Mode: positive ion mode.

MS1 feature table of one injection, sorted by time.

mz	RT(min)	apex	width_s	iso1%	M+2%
457.678	11.11	5.5e1	21	44	-
477.192	11.12	3.8e1	13	-	-
599.404	11.12	3.6e1	24	-	-
186.979	11.14	7.6e1	16	-	-
140.951	11.14	5.5e1	6	-	-
112.517	11.14	4.2e1	15	-	-
672.304	11.15	3.9e1	6	-	-
141.985	11.15	3.8e1	5	-	-
478.291	11.15	7.8e1	14	-	-
125.964	11.15	3.7e1	22	-	-
382.154	11.16	5.2e1	8	37	-
140.996	11.17	9.6e1	5	-	-
529.349	11.17	4.2e1	14	39	-
447.271	11.18	5.2e1	8	-	-
383.152	11.19	3.7e1	7	-	-
520.336	11.21	8.6e1	23	-	-
140.954	11.21	5.9e1	5	-	-
689.378	11.21	5.6e1	4	-	-
521.330	11.21	3.8e1	8	-	-
397.385	11.25	4.8e1	4	-	-
137.965	11.25	4.5e1	67	-	-
672.322	11.25	4.3e1	8	-	-
599.409	11.26	4.3e1	8	-	-
382.155	11.28	5.4e1	23	-	-
673.285	11.28	5.1e1	4	-	-
142.988	11.28	4.9e1	5	-	-
545.353	11.28	3.3e1	7	-	-
383.151	11.29	3.3e1	6	-	-
113.014	11.31	3.5e1	14	-	-
149.933	11.32	9.2e1	302	-	-
599.402	11.33	5.0e1	9	43	-
673.290	11.33	4.1e1	5	-	-
140.953	11.35	5.7e1	10	-	-
114.958	11.35	3.5e1	48	-	-
243.883	11.36	1.2e2	82	-	-
478.288	11.37	6.5e1	10	-	-
649.399	11.37	3.9e1	5	-	-
527.334	11.40	4.9e1	14	37	-
140.995	11.41	8.7e1	6	-	-
182.962	11.41	8.4e1	7	-	-
